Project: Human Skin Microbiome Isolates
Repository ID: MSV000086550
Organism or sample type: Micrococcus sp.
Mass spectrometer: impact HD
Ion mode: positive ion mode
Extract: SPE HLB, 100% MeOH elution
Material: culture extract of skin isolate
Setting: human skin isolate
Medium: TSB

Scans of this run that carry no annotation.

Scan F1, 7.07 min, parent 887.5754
| m/z | rel. int. |
|---|---|
| 887.575 | 100 |
| 370.257 | 1 |

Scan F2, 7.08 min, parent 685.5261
| m/z | rel. int. |
|---|---|
| 369.255 | 100 |
| 299.245 | 89 |
| 300.249 | 22 |
| 370.258 | 20 |
| 127.014 | 19 |
| 109.001 | 18 |
| 327.243 | 15 |
| 95.056 | 12 |
| 137.107 | 11 |
| 123.091 | 11 |
| 109.074 | 9 |
| 225.204 | 9 |
| 207.193 | 9 |
| 81.039 | 8 |
| 111.090 | 8 |
| 297.230 | 7 |
| 145.026 | 7 |
| 96.998 | 6 |
| 183.045 | 6 |
| 371.260 | 6 |
| 125.105 | 6 |
| 201.057 | 6 |

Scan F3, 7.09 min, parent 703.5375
| m/z | rel. int. |
|---|---|
| 369.255 | 100 |
| 145.026 | 44 |
| 387.266 | 35 |
| 370.258 | 26 |
| 299.246 | 26 |
| 127.013 | 23 |
| 225.205 | 23 |
| 207.193 | 18 |
| 95.056 | 17 |
| 137.108 | 16 |
| 109.000 | 13 |
| 109.073 | 13 |
| 111.089 | 12 |
| 84.997 | 12 |
| 123.091 | 12 |
| 388.269 | 10 |
| 97.072 | 10 |
| 243.216 | 10 |
| 151.125 | 9 |
| 96.999 | 9 |
| 125.106 | 6 |
| 300.250 | 6 |

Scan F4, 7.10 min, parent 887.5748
| m/z | rel. int. |
|---|---|
| 887.575 | 100 |
| 369.255 | 1 |
| 370.259 | 1 |
| 388.269 | 1 |
| 387.266 | 1 |

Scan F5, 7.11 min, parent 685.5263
| m/z | rel. int. |
|---|---|
| 369.255 | 100 |
| 299.246 | 95 |
| 370.258 | 26 |
| 300.249 | 22 |
| 327.242 | 20 |
| 109.000 | 20 |
| 183.044 | 14 |
| 123.091 | 14 |
| 127.013 | 13 |
| 109.073 | 11 |
| 95.055 | 11 |
| 225.205 | 10 |
| 111.088 | 9 |
| 137.107 | 8 |
| 207.192 | 8 |
| 81.038 | 6 |
| 81.001 | 6 |
| 297.232 | 6 |
| 85.070 | 6 |
| 151.126 | 6 |
| 125.106 | 6 |
| 97.072 | 6 |

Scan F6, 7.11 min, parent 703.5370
| m/z | rel. int. |
|---|---|
| 369.255 | 100 |
| 145.026 | 40 |
| 387.266 | 30 |
| 370.259 | 24 |
| 299.246 | 24 |
| 127.013 | 22 |
| 225.205 | 21 |
| 207.192 | 19 |
| 109.000 | 18 |
| 137.108 | 15 |
| 95.055 | 13 |
| 111.089 | 12 |
| 84.998 | 12 |
| 123.090 | 11 |
| 109.073 | 11 |
| 151.125 | 9 |
| 388.270 | 9 |
| 125.106 | 9 |
| 243.216 | 8 |
| 97.072 | 7 |
| 96.999 | 5 |
| 300.250 | 5 |

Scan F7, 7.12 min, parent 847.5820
| m/z | rel. int. |
|---|---|
| 299.246 | 100 |
| 369.256 | 69 |
| 300.249 | 19 |
| 127.013 | 16 |
| 370.259 | 14 |
| 297.231 | 11 |
| 183.045 | 10 |
| 327.244 | 10 |
| 201.057 | 9 |
| 225.205 | 8 |
| 109.000 | 8 |
| 207.193 | 7 |
| 111.089 | 6 |
| 407.271 | 6 |
| 96.999 | 6 |
| 387.264 | 6 |
| 425.285 | 6 |
| 523.469 | 5 |
| 109.073 | 5 |
| 123.091 | 5 |
| 443.295 | 5 |
| 137.108 | 4 |

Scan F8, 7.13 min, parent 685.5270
| m/z | rel. int. |
|---|---|
| 299.246 | 100 |
| 369.256 | 92 |
| 109.000 | 24 |
| 370.258 | 23 |
| 300.250 | 16 |
| 327.243 | 16 |
| 95.056 | 15 |
| 109.073 | 14 |
| 183.045 | 13 |
| 127.013 | 13 |
| 137.107 | 11 |
| 225.205 | 10 |
| 123.090 | 8 |
| 207.193 | 7 |
| 81.001 | 7 |
| 201.057 | 6 |
| 685.525 | 6 |
| 111.089 | 6 |
| 297.232 | 5 |
| 97.072 | 5 |
| 151.124 | 5 |
| 81.038 | 5 |

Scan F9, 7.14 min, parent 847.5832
| m/z | rel. int. |
|---|---|
| 299.246 | 100 |
| 369.255 | 65 |
| 300.250 | 15 |
| 370.257 | 14 |
| 183.044 | 14 |
| 127.013 | 13 |
| 201.058 | 10 |
| 225.204 | 10 |
| 109.001 | 9 |
| 327.243 | 9 |
| 123.091 | 8 |
| 207.193 | 8 |
| 297.231 | 8 |
| 407.271 | 8 |
| 95.056 | 6 |
| 145.026 | 6 |
| 523.471 | 5 |
| 387.264 | 5 |
| 109.072 | 5 |
| 425.284 | 5 |
| 171.044 | 4 |
| 96.999 | 4 |

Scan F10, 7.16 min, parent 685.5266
| m/z | rel. int. |
|---|---|
| 299.246 | 100 |
| 369.255 | 92 |
| 109.001 | 29 |
| 370.259 | 19 |
| 300.248 | 16 |
| 327.245 | 15 |
| 109.072 | 14 |
| 137.107 | 14 |
| 225.204 | 14 |
| 95.056 | 13 |
| 127.013 | 13 |
| 81.002 | 12 |
| 123.090 | 10 |
| 151.126 | 9 |
| 111.090 | 8 |
| 207.192 | 8 |
| 83.054 | 8 |
| 183.043 | 7 |
| 97.072 | 6 |
| 523.469 | 6 |
| 201.054 | 5 |
| 685.525 | 5 |

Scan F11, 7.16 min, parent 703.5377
| m/z | rel. int. |
|---|---|
| 369.255 | 100 |
| 145.025 | 49 |
| 387.266 | 30 |
| 370.258 | 24 |
| 225.206 | 24 |
| 299.247 | 22 |
| 127.013 | 21 |
| 109.000 | 18 |
| 109.074 | 18 |
| 207.192 | 17 |
| 137.108 | 16 |
| 95.055 | 14 |
| 123.091 | 14 |
| 84.997 | 13 |
| 125.106 | 12 |
| 111.089 | 12 |
| 151.125 | 10 |
| 243.217 | 9 |
| 388.270 | 9 |
| 96.999 | 9 |
| 97.071 | 8 |
| 226.207 | 6 |

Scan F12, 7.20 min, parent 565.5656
| m/z | rel. int. |
|---|---|
| 282.267 | 100 |
| 310.299 | 91 |
| 283.270 | 22 |
| 311.302 | 21 |
| 327.327 | 19 |
| 299.293 | 17 |
| 281.282 | 16 |
| 309.314 | 12 |
| 565.566 | 4 |
| 328.333 | 4 |
| 284.276 | 3 |
| 300.300 | 3 |

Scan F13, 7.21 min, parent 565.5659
| m/z | rel. int. |
|---|---|
| 282.266 | 100 |
| 310.299 | 98 |
| 311.303 | 29 |
| 283.270 | 22 |
| 299.294 | 17 |
| 281.282 | 17 |
| 327.327 | 16 |
| 309.314 | 15 |
| 328.331 | 5 |
| 565.566 | 5 |
| 300.299 | 5 |
| 284.277 | 4 |

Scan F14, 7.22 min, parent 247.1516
| m/z | rel. int. |
|---|---|
| 124.060 | 100 |
| 148.064 | 24 |
| 120.054 | 14 |
| 165.092 | 14 |
| 107.033 | 10 |
| 154.053 | 8 |
| 83.029 | 6 |
| 125.065 | 4 |
| 103.025 | 4 |

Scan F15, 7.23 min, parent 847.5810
| m/z | rel. int. |
|---|---|
| 299.246 | 100 |
| 369.255 | 71 |
| 300.250 | 19 |
| 127.013 | 18 |
| 183.045 | 16 |
| 370.259 | 16 |
| 225.204 | 11 |
| 109.001 | 9 |
| 201.056 | 9 |
| 145.026 | 8 |
| 425.286 | 8 |
| 297.233 | 7 |
| 523.471 | 7 |
| 97.000 | 6 |
| 327.245 | 6 |
| 207.193 | 6 |
| 81.038 | 5 |
| 407.269 | 5 |
| 151.126 | 5 |
| 159.042 | 5 |
| 844.586 | 5 |
| 111.089 | 5 |

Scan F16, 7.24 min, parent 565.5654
| m/z | rel. int. |
|---|---|
| 282.267 | 100 |
| 310.299 | 97 |
| 283.270 | 25 |
| 311.302 | 23 |
| 299.293 | 19 |
| 309.316 | 18 |
| 327.325 | 15 |
| 281.282 | 13 |
| 565.565 | 5 |
| 300.298 | 4 |
| 328.330 | 4 |

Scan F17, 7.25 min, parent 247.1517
| m/z | rel. int. |
|---|---|
| 124.061 | 100 |
| 148.064 | 25 |
| 165.090 | 11 |
| 154.051 | 10 |
| 107.033 | 9 |
| 120.054 | 9 |
| 125.061 | 4 |

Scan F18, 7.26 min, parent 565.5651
| m/z | rel. int. |
|---|---|
| 310.300 | 100 |
| 282.267 | 97 |
| 311.303 | 23 |
| 283.271 | 21 |
| 327.327 | 20 |
| 309.316 | 18 |
| 299.295 | 16 |
| 281.283 | 16 |
| 328.330 | 6 |
| 565.565 | 5 |
| 300.297 | 4 |

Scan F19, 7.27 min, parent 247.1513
| m/z | rel. int. |
|---|---|
| 124.061 | 100 |
| 148.064 | 25 |
| 107.032 | 11 |
| 154.049 | 11 |
| 120.054 | 8 |
| 165.093 | 8 |
| 125.065 | 5 |
| 98.030 | 4 |
| 172.093 | 3 |
| 153.043 | 3 |

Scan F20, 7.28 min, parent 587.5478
| m/z | rel. int. |
|---|---|
| 587.548 | 100 |
| 558.016 | 3 |
| 475.182 | 2 |
| 531.245 | 1 |
| 476.184 | 1 |
| 419.117 | 1 |
| 532.245 | 1 |
| 585.441 | 1 |
| 310.302 | 1 |
| 475.988 | 1 |
| 107.057 | 1 |

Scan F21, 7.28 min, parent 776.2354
| m/z | rel. int. |
|---|---|
| 355.061 | 100 |
| 299.051 | 47 |
| 359.020 | 38 |
| 356.062 | 35 |
| 371.091 | 33 |
| 223.047 | 31 |
| 284.997 | 30 |
| 429.082 | 26 |
| 357.058 | 25 |
| 360.023 | 17 |
| 281.039 | 13 |
| 225.028 | 13 |
| 372.094 | 13 |
| 300.052 | 13 |
| 361.017 | 12 |
| 301.046 | 9 |
| 341.011 | 9 |
| 430.081 | 9 |
| 149.022 | 9 |
| 73.014 | 7 |
| 373.085 | 7 |
| 224.047 | 7 |

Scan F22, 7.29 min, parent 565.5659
| m/z | rel. int. |
|---|---|
| 282.267 | 100 |
| 310.300 | 92 |
| 283.269 | 21 |
| 311.303 | 20 |
| 299.294 | 18 |
| 309.314 | 16 |
| 281.282 | 16 |
| 327.327 | 14 |
| 328.328 | 5 |
| 312.305 | 5 |
| 300.296 | 5 |
| 565.566 | 4 |
| 284.277 | 4 |

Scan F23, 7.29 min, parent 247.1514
| m/z | rel. int. |
|---|---|
| 124.061 | 100 |
| 148.063 | 25 |
| 120.054 | 12 |
| 107.032 | 9 |
| 165.091 | 7 |
| 154.051 | 5 |
| 98.030 | 4 |
| 125.063 | 4 |
| 189.092 | 4 |

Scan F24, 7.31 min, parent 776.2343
| m/z | rel. int. |
|---|---|
| 355.061 | 100 |
| 299.048 | 49 |
| 356.061 | 38 |
| 223.047 | 38 |
| 359.019 | 35 |
| 371.092 | 29 |
| 284.996 | 28 |
| 357.060 | 21 |
| 429.083 | 17 |
| 281.037 | 15 |
| 300.050 | 14 |
| 372.092 | 12 |
| 225.026 | 11 |
| 341.010 | 9 |
| 445.113 | 9 |
| 149.022 | 9 |
| 361.017 | 9 |
| 431.080 | 9 |
| 297.070 | 9 |
| 266.987 | 8 |
| 167.032 | 8 |
| 430.085 | 8 |

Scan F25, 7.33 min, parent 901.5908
| m/z | rel. int. |
|---|---|
| 901.592 | 100 |
| 370.260 | 1 |
| 388.273 | 1 |

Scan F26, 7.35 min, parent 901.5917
| m/z | rel. int. |
|---|---|
| 901.591 | 100 |
| 898.491 | 1 |
| 523.467 | 1 |

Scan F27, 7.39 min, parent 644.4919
| m/z | rel. int. |
|---|---|
| 312.242 | 100 |
| 344.216 | 99 |
| 122.000 | 75 |
| 160.021 | 70 |
| 345.222 | 27 |
| 196.043 | 19 |
| 299.247 | 18 |
| 313.246 | 17 |
| 179.017 | 17 |
| 242.233 | 15 |
| 266.234 | 12 |
| 178.030 | 11 |
| 384.247 | 9 |
| 346.217 | 9 |
| 402.256 | 9 |
| 81.038 | 8 |
| 109.073 | 7 |
| 161.021 | 5 |
| 385.253 | 5 |
| 469.418 | 5 |
| 205.175 | 5 |
| 132.022 | 5 |

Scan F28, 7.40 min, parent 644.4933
| m/z | rel. int. |
|---|---|
| 344.216 | 100 |
| 312.242 | 81 |
| 160.020 | 74 |
| 122.002 | 53 |
| 313.245 | 26 |
| 345.219 | 24 |
| 299.248 | 23 |
| 242.234 | 22 |
| 196.044 | 22 |
| 179.016 | 21 |
| 178.034 | 14 |
| 420.271 | 9 |
| 266.235 | 8 |
| 384.250 | 8 |
| 133.005 | 7 |
| 109.073 | 7 |
| 298.208 | 6 |
| 161.023 | 6 |
| 346.214 | 6 |
| 223.187 | 5 |
| 119.983 | 5 |
| 300.254 | 5 |

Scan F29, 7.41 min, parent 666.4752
| m/z | rel. int. |
|---|---|
| 666.474 | 100 |
| 495.263 | 25 |
| 442.255 | 14 |
| 551.329 | 13 |
| 496.271 | 8 |
| 439.198 | 7 |
| 607.390 | 6 |
| 552.328 | 6 |
| 396.248 | 5 |
| 334.227 | 5 |
| 443.261 | 4 |
| 425.229 | 4 |
| 194.986 | 4 |
| 622.036 | 3 |
| 440.201 | 3 |
| 397.231 | 3 |
| 663.444 | 3 |
| 608.400 | 2 |
| 366.201 | 2 |
| 497.264 | 2 |
| 355.218 | 2 |
| 383.134 | 2 |

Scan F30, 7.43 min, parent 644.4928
| m/z | rel. int. |
|---|---|
| 344.216 | 100 |
| 160.020 | 94 |
| 312.242 | 85 |
| 122.001 | 62 |
| 299.248 | 32 |
| 179.017 | 28 |
| 242.233 | 27 |
| 196.045 | 25 |
| 345.218 | 24 |
| 178.033 | 19 |
| 313.245 | 18 |
| 109.074 | 13 |
| 119.985 | 12 |
| 420.269 | 12 |
| 161.022 | 11 |
| 384.247 | 9 |
| 114.010 | 8 |
| 300.250 | 8 |
| 223.188 | 8 |
| 95.056 | 7 |
| 133.006 | 7 |
| 346.212 | 6 |

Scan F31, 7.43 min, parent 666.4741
| m/z | rel. int. |
|---|---|
| 666.474 | 100 |
| 495.261 | 23 |
| 442.254 | 22 |
| 551.326 | 11 |
| 439.198 | 9 |
| 496.264 | 6 |
| 334.227 | 6 |
| 552.329 | 6 |
| 607.388 | 6 |
| 443.258 | 5 |
| 194.985 | 4 |
| 396.246 | 3 |
| 663.461 | 3 |
| 397.231 | 3 |
| 608.397 | 3 |
| 440.195 | 3 |
| 444.255 | 3 |
| 366.196 | 2 |
| 383.136 | 2 |
| 553.319 | 2 |
| 497.268 | 1 |
| 622.021 | 1 |

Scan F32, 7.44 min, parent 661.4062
| m/z | rel. int. |
|---|---|
| 194.984 | 100 |
| 495.263 | 26 |
| 467.406 | 24 |
| 551.328 | 17 |
| 496.264 | 13 |
| 468.408 | 11 |
| 661.403 | 10 |
| 442.255 | 9 |
| 607.394 | 8 |
| 439.194 | 8 |
| 195.987 | 6 |
| 608.395 | 6 |
| 552.331 | 5 |
| 334.224 | 5 |
| 489.388 | 4 |
| 440.200 | 3 |
| 95.056 | 3 |
| 507.397 | 3 |

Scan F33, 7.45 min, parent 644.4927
| m/z | rel. int. |
|---|---|
| 344.217 | 100 |
| 312.244 | 93 |
| 160.020 | 80 |
| 122.001 | 74 |
| 179.015 | 28 |
| 299.246 | 21 |
| 196.044 | 20 |
| 242.231 | 17 |
| 178.031 | 17 |
| 345.218 | 15 |
| 384.251 | 15 |
| 313.251 | 13 |
| 161.022 | 11 |
| 109.074 | 11 |
| 402.261 | 11 |
| 374.262 | 9 |
| 300.245 | 9 |
| 95.056 | 9 |
| 194.984 | 9 |
| 119.986 | 9 |
| 266.235 | 9 |
| 123.090 | 8 |

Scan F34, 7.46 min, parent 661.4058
| m/z | rel. int. |
|---|---|
| 194.984 | 100 |
| 495.260 | 22 |
| 467.404 | 19 |
| 551.330 | 14 |
| 661.404 | 9 |
| 468.406 | 8 |
| 439.199 | 8 |
| 496.269 | 7 |
| 442.253 | 4 |
| 607.394 | 4 |
| 95.056 | 4 |
| 489.384 | 4 |
| 552.330 | 3 |

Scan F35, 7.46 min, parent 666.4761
| m/z | rel. int. |
|---|---|
| 666.474 | 100 |
| 495.263 | 35 |
| 551.325 | 21 |
| 442.251 | 16 |
| 439.201 | 13 |
| 194.985 | 12 |
| 607.389 | 10 |
| 552.336 | 10 |
| 496.265 | 9 |
| 608.392 | 6 |
| 440.200 | 4 |
| 443.255 | 4 |
| 366.200 | 4 |
| 469.405 | 4 |
| 497.266 | 3 |
| 196.987 | 3 |
| 397.229 | 3 |
| 383.134 | 3 |
| 184.869 | 3 |
| 663.447 | 2 |
| 396.241 | 2 |
| 425.228 | 2 |

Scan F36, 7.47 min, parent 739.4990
| m/z | rel. int. |
|---|---|
| 739.501 | 100 |
| 497.267 | 31 |
| 498.277 | 7 |
| 563.462 | 6 |
| 467.402 | 5 |
| 190.881 | 5 |
| 469.276 | 4 |
| 622.024 | 4 |
| 683.395 | 4 |
| 453.275 | 3 |
| 199.002 | 3 |
| 236.934 | 3 |
| 481.421 | 2 |

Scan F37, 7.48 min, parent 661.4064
| m/z | rel. int. |
|---|---|
| 194.984 | 100 |
| 467.406 | 20 |
| 661.404 | 12 |
| 495.264 | 12 |
| 551.323 | 8 |
| 442.255 | 7 |
| 439.198 | 5 |
| 468.405 | 5 |
| 489.384 | 4 |
| 95.054 | 4 |
| 176.970 | 4 |
| 496.267 | 4 |
| 552.332 | 4 |
| 195.987 | 3 |

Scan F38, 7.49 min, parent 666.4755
| m/z | rel. int. |
|---|---|
| 666.477 | 100 |
| 442.254 | 17 |
| 495.261 | 14 |
| 439.198 | 9 |
| 443.262 | 7 |
| 551.326 | 7 |
| 496.268 | 6 |
| 397.235 | 4 |
| 663.460 | 4 |
| 607.404 | 4 |
| 334.222 | 3 |
| 194.986 | 3 |
| 195.988 | 3 |
| 622.031 | 3 |
| 663.410 | 3 |
| 366.198 | 2 |
| 396.255 | 2 |
| 552.331 | 2 |
| 468.404 | 2 |
| 440.202 | 2 |
| 355.223 | 2 |
| 383.137 | 2 |

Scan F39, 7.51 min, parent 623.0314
| m/z | rel. int. |
|---|---|
| 540.004 | 100 |
| 623.032 | 76 |
| 477.986 | 40 |
| 558.014 | 32 |
| 393.964 | 26 |
| 475.990 | 23 |
| 455.982 | 20 |
| 413.970 | 16 |
| 415.966 | 12 |
| 331.944 | 12 |
| 541.005 | 11 |
| 351.951 | 10 |
| 457.979 | 7 |
| 289.930 | 7 |
| 353.947 | 5 |
| 269.925 | 5 |
| 373.958 | 5 |
| 125.966 | 5 |
| 291.928 | 4 |
| 290.915 | 4 |
| 395.958 | 4 |
| 333.940 | 4 |

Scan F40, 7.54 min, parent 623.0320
| m/z | rel. int. |
|---|---|
| 540.004 | 100 |
| 623.031 | 83 |
| 477.986 | 41 |
| 558.014 | 37 |
| 393.964 | 25 |
| 455.982 | 24 |
| 475.989 | 22 |
| 413.971 | 17 |
| 331.945 | 14 |
| 415.966 | 14 |
| 351.951 | 10 |
| 541.007 | 10 |
| 289.931 | 8 |
| 457.978 | 7 |
| 373.956 | 6 |
| 287.934 | 5 |
| 333.940 | 5 |
| 125.966 | 5 |
| 329.948 | 4 |
| 291.926 | 4 |
| 353.946 | 4 |
| 290.914 | 4 |

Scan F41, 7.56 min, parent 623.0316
| m/z | rel. int. |
|---|---|
| 540.004 | 100 |
| 623.032 | 90 |
| 477.985 | 38 |
| 558.015 | 31 |
| 393.963 | 25 |
| 475.990 | 25 |
| 455.983 | 21 |
| 413.971 | 13 |
| 415.967 | 12 |
| 331.944 | 11 |
| 541.008 | 10 |
| 351.951 | 10 |
| 457.979 | 8 |
| 289.931 | 8 |
| 353.947 | 6 |
| 290.915 | 5 |
| 269.924 | 4 |
| 395.959 | 4 |
| 478.983 | 4 |
| 125.966 | 4 |
| 329.950 | 4 |

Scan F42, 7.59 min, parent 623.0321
| m/z | rel. int. |
|---|---|
| 540.004 | 100 |
| 623.031 | 78 |
| 477.985 | 37 |
| 558.014 | 31 |
| 475.990 | 22 |
| 393.963 | 22 |
| 455.983 | 21 |
| 415.966 | 12 |
| 413.971 | 12 |
| 331.944 | 10 |
| 541.007 | 9 |
| 351.950 | 9 |
| 289.931 | 8 |
| 457.979 | 6 |
| 290.915 | 5 |
| 373.956 | 5 |
| 353.946 | 5 |
| 269.922 | 4 |
| 287.934 | 4 |
| 329.948 | 4 |
| 125.965 | 4 |
| 478.983 | 4 |

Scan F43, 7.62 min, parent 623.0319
| m/z | rel. int. |
|---|---|
| 540.004 | 100 |
| 623.031 | 84 |
| 477.985 | 37 |
| 558.015 | 34 |
| 393.964 | 24 |
| 475.991 | 23 |
| 455.983 | 19 |
| 413.970 | 15 |
| 415.967 | 14 |
| 331.945 | 12 |
| 541.006 | 10 |
| 351.950 | 8 |
| 457.978 | 7 |
| 289.931 | 7 |
| 291.927 | 5 |
| 125.966 | 5 |
| 333.939 | 5 |
| 353.945 | 5 |
| 373.959 | 5 |
| 290.915 | 4 |
| 269.922 | 4 |
| 559.019 | 4 |

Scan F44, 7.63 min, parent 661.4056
| m/z | rel. int. |
|---|---|
| 194.984 | 100 |
| 467.405 | 21 |
| 344.215 | 18 |
| 312.244 | 16 |
| 468.408 | 11 |
| 160.021 | 10 |
| 122.001 | 9 |
| 661.407 | 9 |
| 495.264 | 5 |
| 313.247 | 4 |
| 345.219 | 4 |
| 384.249 | 4 |
| 196.044 | 4 |
| 178.035 | 4 |
| 489.395 | 3 |
| 490.389 | 3 |

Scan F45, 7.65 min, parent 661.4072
| m/z | rel. int. |
|---|---|
| 194.984 | 100 |
| 467.405 | 17 |
| 312.242 | 12 |
| 160.020 | 10 |
| 344.215 | 9 |
| 122.001 | 8 |
| 661.409 | 8 |
| 495.262 | 6 |
| 195.988 | 4 |
| 95.056 | 4 |
| 468.410 | 3 |
| 313.250 | 3 |
| 345.217 | 3 |
| 196.045 | 3 |

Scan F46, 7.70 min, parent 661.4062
| m/z | rel. int. |
|---|---|
| 194.984 | 100 |
| 467.406 | 14 |
| 661.406 | 13 |
| 344.216 | 11 |
| 160.021 | 10 |
| 312.243 | 10 |
| 468.405 | 7 |
| 122.001 | 6 |
| 313.259 | 6 |
| 495.264 | 4 |
| 345.222 | 4 |
| 195.989 | 4 |
| 109.072 | 4 |

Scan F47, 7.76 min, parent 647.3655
| m/z | rel. int. |
|---|---|
| 647.365 | 100 |
| 291.105 | 3 |
| 441.289 | 3 |
| 347.170 | 2 |
| 353.147 | 2 |

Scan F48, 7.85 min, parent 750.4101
| m/z | rel. int. |
|---|---|
| 709.384 | 100 |
| 711.382 | 62 |
| 710.386 | 48 |
| 712.383 | 20 |
| 693.360 | 4 |
| 750.408 | 3 |

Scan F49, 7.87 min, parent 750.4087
| m/z | rel. int. |
|---|---|
| 709.381 | 100 |
| 711.383 | 56 |
| 710.384 | 50 |
| 712.385 | 23 |
| 693.353 | 5 |
| 695.353 | 4 |
| 713.387 | 4 |

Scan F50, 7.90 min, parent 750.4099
| m/z | rel. int. |
|---|---|
| 709.382 | 100 |
| 711.384 | 59 |
| 710.386 | 51 |
| 712.383 | 28 |
| 713.387 | 6 |

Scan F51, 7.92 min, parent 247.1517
| m/z | rel. int. |
|---|---|
| 124.061 | 100 |
| 148.063 | 24 |
| 165.092 | 10 |
| 120.055 | 5 |
| 125.061 | 5 |
| 154.050 | 5 |
| 103.027 | 4 |
| 107.031 | 3 |
| 70.033 | 3 |

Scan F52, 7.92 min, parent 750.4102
| m/z | rel. int. |
|---|---|
| 709.383 | 100 |
| 711.383 | 55 |
| 710.388 | 46 |
| 712.387 | 24 |
| 693.347 | 3 |
| 750.410 | 3 |

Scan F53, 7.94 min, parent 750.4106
| m/z | rel. int. |
|---|---|
| 709.383 | 100 |
| 710.386 | 54 |
| 711.382 | 53 |
| 712.384 | 23 |
| 693.351 | 4 |
| 713.385 | 4 |
| 283.249 | 4 |

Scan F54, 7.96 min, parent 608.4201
| m/z | rel. int. |
|---|---|
| 608.420 | 100 |
| 438.199 | 5 |

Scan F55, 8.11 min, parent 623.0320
| m/z | rel. int. |
|---|---|
| 540.003 | 100 |
| 623.032 | 79 |
| 477.986 | 41 |
| 558.014 | 38 |
| 475.991 | 25 |
| 393.963 | 22 |
| 455.983 | 19 |
| 413.970 | 19 |
| 415.967 | 15 |
| 331.943 | 11 |
| 351.951 | 11 |
| 541.004 | 9 |
| 457.977 | 8 |
| 289.931 | 7 |
| 125.966 | 6 |
| 353.945 | 6 |
| 290.917 | 5 |
| 395.960 | 5 |
| 291.927 | 5 |
| 269.922 | 5 |
| 373.954 | 5 |
| 287.934 | 5 |

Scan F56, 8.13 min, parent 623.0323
| m/z | rel. int. |
|---|---|
| 540.005 | 100 |
| 623.032 | 78 |
| 477.986 | 37 |
| 558.016 | 30 |
| 393.962 | 25 |
| 475.989 | 18 |
| 455.984 | 18 |
| 413.972 | 14 |
| 331.944 | 12 |
| 415.968 | 11 |
| 351.951 | 11 |
| 457.981 | 9 |
| 541.004 | 8 |
| 289.931 | 8 |
| 269.923 | 6 |
| 373.956 | 5 |
| 353.948 | 5 |
| 291.925 | 5 |
| 125.965 | 4 |
| 311.937 | 4 |
| 333.940 | 4 |
| 559.019 | 4 |

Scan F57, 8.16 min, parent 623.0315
| m/z | rel. int. |
|---|---|
| 540.004 | 100 |
| 623.032 | 76 |
| 477.985 | 44 |
| 558.015 | 30 |
| 475.991 | 22 |
| 393.964 | 19 |
| 455.984 | 19 |
| 413.974 | 15 |
| 415.966 | 15 |
| 331.944 | 10 |
| 351.951 | 10 |
| 289.932 | 8 |
| 541.008 | 8 |
| 269.922 | 7 |
| 457.979 | 7 |
| 353.947 | 5 |
| 373.957 | 5 |
| 395.960 | 5 |
| 287.936 | 5 |
| 291.929 | 4 |
| 411.976 | 4 |
| 349.956 | 4 |

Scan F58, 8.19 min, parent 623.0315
| m/z | rel. int. |
|---|---|
| 540.004 | 100 |
| 623.032 | 85 |
| 477.986 | 43 |
| 558.017 | 35 |
| 475.989 | 29 |
| 393.964 | 29 |
| 455.983 | 24 |
| 413.971 | 17 |
| 415.967 | 16 |
| 331.943 | 13 |
| 351.952 | 12 |
| 541.008 | 11 |
| 289.930 | 10 |
| 457.980 | 8 |
| 395.961 | 6 |
| 478.981 | 6 |
| 290.914 | 5 |
| 329.948 | 5 |
| 353.947 | 5 |
| 269.926 | 5 |
| 333.939 | 5 |
| 291.926 | 4 |

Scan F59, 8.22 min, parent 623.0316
| m/z | rel. int. |
|---|---|
| 540.003 | 100 |
| 623.032 | 90 |
| 477.985 | 43 |
| 558.017 | 32 |
| 475.990 | 26 |
| 393.962 | 25 |
| 455.982 | 18 |
| 415.966 | 14 |
| 413.973 | 13 |
| 331.944 | 12 |
| 541.008 | 12 |
| 351.954 | 9 |
| 289.934 | 8 |
| 395.961 | 7 |
| 373.958 | 6 |
| 457.979 | 6 |
| 329.950 | 5 |
| 352.934 | 5 |
| 287.934 | 5 |
| 478.985 | 5 |
| 309.940 | 4 |
| 291.927 | 4 |

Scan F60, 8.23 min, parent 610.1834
| m/z | rel. int. |
|---|---|
| 355.061 | 100 |
| 356.062 | 53 |
| 239.081 | 53 |
| 284.998 | 46 |
| 299.050 | 41 |
| 221.066 | 27 |
| 167.034 | 20 |
| 240.081 | 17 |
| 281.038 | 17 |
| 357.059 | 16 |
| 300.052 | 16 |
| 266.985 | 15 |
| 415.029 | 15 |
| 149.023 | 14 |
| 418.987 | 14 |
| 147.044 | 12 |
| 73.014 | 11 |
| 268.979 | 10 |
| 150.024 | 10 |
| 222.070 | 9 |
| 225.027 | 9 |
| 285.997 | 8 |

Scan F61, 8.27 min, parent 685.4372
| m/z | rel. int. |
|---|---|
| 685.437 | 100 |

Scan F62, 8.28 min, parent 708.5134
| m/z | rel. int. |
|---|---|
| 495.263 | 100 |
| 607.392 | 94 |
| 551.327 | 88 |
| 663.456 | 68 |
| 664.456 | 44 |
| 552.330 | 43 |
| 608.393 | 43 |
| 496.264 | 31 |
| 439.192 | 16 |
| 665.465 | 11 |
| 553.331 | 10 |
| 497.263 | 6 |
| 609.393 | 5 |

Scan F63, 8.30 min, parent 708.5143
| m/z | rel. int. |
|---|---|
| 495.262 | 100 |
| 607.390 | 100 |
| 551.327 | 96 |
| 663.452 | 52 |
| 552.329 | 43 |
| 608.392 | 43 |
| 664.457 | 34 |
| 496.268 | 27 |
| 439.198 | 24 |
| 553.331 | 10 |
| 609.399 | 9 |
| 665.460 | 8 |
| 497.274 | 6 |
| 440.201 | 5 |
